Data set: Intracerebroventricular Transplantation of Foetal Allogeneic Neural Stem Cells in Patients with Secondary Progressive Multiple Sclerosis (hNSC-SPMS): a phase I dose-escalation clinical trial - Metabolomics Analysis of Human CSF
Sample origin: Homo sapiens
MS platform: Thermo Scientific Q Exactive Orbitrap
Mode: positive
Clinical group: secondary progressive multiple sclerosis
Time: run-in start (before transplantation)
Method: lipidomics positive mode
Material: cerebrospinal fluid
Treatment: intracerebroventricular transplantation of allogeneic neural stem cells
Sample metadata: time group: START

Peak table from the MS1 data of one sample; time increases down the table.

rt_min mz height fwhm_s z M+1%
0.28 203.052 1.7e7 12 - -
0.28 220.909 9.1e6 10 1 2
0.28 420.826 3.6e6 10 - -
0.28 418.829 3.0e6 10 - -
0.28 278.868 2.8e6 10 - -
0.28 280.865 2.7e6 10 - -
0.28 396.782 2.5e6 9 - -
0.28 502.830 2.3e6 10 - -
0.28 478.785 2.0e6 10 - -
0.28 360.871 1.9e6 10 - -
0.28 362.868 1.9e6 10 - -
0.28 500.833 1.8e6 10 - -
0.28 560.788 1.7e6 10 - -
0.28 422.823 1.7e6 10 - -
0.28 454.741 1.6e6 9 - -
0.28 398.779 1.6e6 9 - -
0.28 394.785 1.6e6 9 - -
0.28 338.824 1.5e6 9 - -
0.28 135.003 1.5e6 12 - -
0.28 536.744 1.3e6 9 - -
0.28 480.782 1.3e6 10 - -
0.28 274.964 1.2e6 10 - -
0.28 456.738 1.2e6 9 - -
0.28 642.791 1.2e6 10 - -
0.28 476.788 1.2e6 10 - -
0.28 336.826 1.2e6 10 - -
0.28 504.827 1.1e6 10 - -
0.28 558.791 1.1e6 10 3 90
0.28 618.747 1.1e6 10 - -
0.28 538.741 1.0e6 9 - -
0.28 512.700 1.0e6 9 - -
0.28 562.785 1.0e6 10 - -
0.28 514.696 9.4e5 9 - -
0.28 224.903 9.4e5 10 - -
0.28 596.699 9.2e5 9 - -
0.28 620.744 8.8e5 10 - -
0.28 644.788 8.6e5 10 - -
0.28 594.702 8.5e5 9 - -
0.28 282.862 8.3e5 10 - -
0.28 452.744 8.3e5 9 - -
0.28 700.750 8.2e5 10 - -
0.28 149.018 8.0e5 14 - -
0.28 640.794 7.8e5 10 - -
0.28 340.821 7.8e5 10 - -
0.28 534.747 7.5e5 9 - -
0.28 572.655 7.0e5 9 - -
0.28 678.702 6.7e5 9 - -
0.28 676.705 6.6e5 9 - -
0.28 702.747 6.4e5 9 - -
0.28 616.750 6.4e5 9 - -
0.28 654.658 6.0e5 7 - -
0.28 570.658 5.9e5 7 - -
0.28 364.865 5.9e5 10 - -
0.28 540.738 5.6e5 9 - -
0.28 652.661 5.6e5 5 - -
0.28 458.735 5.6e5 9 - -
0.28 758.708 5.5e5 9 - -
0.28 722.797 5.2e5 10 - -
0.28 516.694 5.2e5 7 - -
0.28 736.661 4.7e5 7 - -
0.28 598.696 4.7e5 9 - -
0.28 510.703 4.6e5 9 - -
0.28 308.878 4.6e5 9 - -
0.28 263.074 4.5e5 11 - -
0.28 630.614 4.5e5 4 - -
0.28 574.652 4.4e5 4 - -
0.28 760.705 4.4e5 9 - -
0.28 270.797 4.3e5 9 - -
0.28 482.780 4.3e5 10 - -
0.28 310.876 4.1e5 9 - -
0.28 784.750 4.1e5 9 - -
0.28 628.617 4.0e5 7 - -
0.28 622.741 3.9e5 9 - -
0.28 818.664 3.9e5 7 - -
0.28 734.664 3.9e5 7 - -
0.28 698.752 3.9e5 9 - -
0.28 250.920 3.9e5 9 - -
0.28 436.801 3.9e5 10 - -
0.28 656.655 3.8e5 7 - -
0.28 712.616 3.8e5 7 - -
0.28 564.783 3.8e5 10 - -
0.28 175.119 3.7e5 24 - -
0.28 424.820 3.7e5 9 - -
0.28 680.700 3.6e5 9 - -
0.28 794.620 3.5e5 7 - -
0.28 842.708 3.5e5 9 - -
0.28 674.708 3.4e5 9 - -
0.28 474.882 3.3e5 9 - -
0.28 864.756 3.3e5 9 - -
0.28 792.622 3.3e5 7 - -
0.28 472.885 3.1e5 9 - -
0.30 244.954 3.2e7 12 1 4
0.30 442.874 4.2e6 11 1 7
0.30 384.915 3.8e6 12 1 7
0.30 205.068 2.6e6 12 - -
0.30 524.877 2.4e6 11 1 9
0.30 302.912 2.1e6 11 - -
0.30 584.833 1.7e6 10 - -
0.30 606.880 1.7e6 12 1 13
0.30 219.026 1.4e6 12 - -
0.30 582.836 1.3e6 11 - -
0.30 304.909 1.3e6 11 - -
0.30 446.868 1.3e6 11 - -
0.30 162.951 1.3e6 12 - -
0.30 666.835 1.2e6 11 - -
0.30 485.112 1.2e6 24 - -
0.30 225.034 1.1e6 14 - -
0.30 664.838 9.0e5 11 - -
0.30 724.794 8.5e5 10 - -
0.30 586.830 8.2e5 10 - -
0.30 748.838 7.6e5 11 - -
0.30 528.871 7.4e5 11 - -
0.30 175.058 7.2e5 11 - -
0.30 236.883 6.8e5 11 - -
0.30 782.752 5.9e5 10 - -
0.30 746.841 5.8e5 11 - -
0.30 726.791 5.8e5 10 - -
0.30 806.797 5.6e5 11 - -
0.30 668.833 5.1e5 11 - -
0.30 288.980 5.0e5 11 - -
0.30 610.874 4.9e5 11 - -
0.30 164.948 4.7e5 12 - -
0.30 173.042 4.2e5 11 - -
0.30 458.848 4.2e5 10 - -
0.30 276.961 4.1e5 10 - -
0.30 460.845 4.0e5 10 - -
0.30 750.836 3.9e5 10 - -
0.30 840.711 3.8e5 7 - -
0.30 808.794 3.7e5 9 - -
0.30 388.909 3.6e5 11 - -
0.30 888.800 3.6e5 9 - -
0.30 331.003 3.1e5 29 - -
0.30 804.799 3.0e5 9 - -
0.30 154.059 2.9e5 10 - -
0.32 466.919 5.1e6 12 1 8
0.32 136.048 4.2e6 6 - -
0.32 299.009 3.1e6 14 1 7
0.32 326.957 2.0e6 14 - -
0.32 688.883 1.0e6 12 1 19
0.32 770.885 7.1e5 11 - -
0.32 328.954 6.4e5 14 - -
0.32 184.094 5.8e5 9 - -
0.32 207.110 5.6e5 10 - -
0.32 400.863 5.5e5 11 - -
0.32 830.841 5.0e5 11 - -
0.32 140.068 5.0e5 9 - -
0.32 176.066 5.0e5 12 - -
0.32 402.860 5.0e5 12 - -
0.32 470.912 4.8e5 12 - -
0.32 560.131 4.6e5 24 - -
0.32 526.791 3.7e5 11 - -
0.32 692.877 3.7e5 11 - -
0.32 828.844 3.6e5 10 - -
0.32 444.788 3.1e5 12 - -
0.32 520.974 3.1e5 12 - -
0.34 490.963 8.3e6 7 1 12
0.34 408.960 7.8e6 12 1 9
0.34 548.921 2.8e6 14 1 12
0.34 260.928 2.7e6 14 - -
0.34 630.924 2.1e6 12 1 14
0.34 202.943 1.6e6 14 - -
0.34 712.927 1.5e6 7 - -
0.34 355.046 1.4e6 5 - -
0.34 284.993 1.4e6 6 - -
0.34 262.925 1.0e6 12 - -
0.34 714.924 1.0e6 7 - -
0.34 794.930 9.9e5 6 - -
0.34 531.002 8.1e5 6 - -
0.34 772.883 8.0e5 11 - -
0.34 322.036 7.9e5 4 - -
0.34 240.033 7.4e5 4 - -
0.34 424.908 7.1e5 9 - -
0.34 796.927 7.0e5 6 - -
0.34 876.933 6.3e5 5 - -
0.34 342.905 5.8e5 7 - -
0.34 219.083 5.8e5 10 - -
0.34 284.946 5.4e5 14 - -
0.34 204.940 5.4e5 9 - -
0.34 482.892 5.1e5 12 - -
0.34 448.999 5.1e5 6 - -
0.34 463.015 5.1e5 9 - -
0.34 854.886 4.9e5 7 - -
0.34 311.009 4.8e5 6 - -
0.34 468.832 4.8e5 7 - -
0.34 852.889 4.7e5 6 - -
0.34 613.005 4.7e5 5 - -
0.34 426.905 4.5e5 14 - -
0.34 632.838 4.5e5 10 - -
0.34 601.055 4.1e5 4 - -
0.34 506.958 3.9e5 11 - -
0.34 608.794 3.8e5 11 - -
0.34 176.040 3.7e5 6 - -
0.34 389.040 3.7e5 7 - -
0.34 158.030 3.6e5 4 - -
0.34 690.797 3.5e5 10 - -
0.34 934.893 3.3e5 9 - -
0.34 344.902 3.3e5 12 - -
0.34 484.889 3.1e5 12 - -
0.36 268.998 8.4e7 9 1 7
0.36 433.004 2.6e7 6 1 11
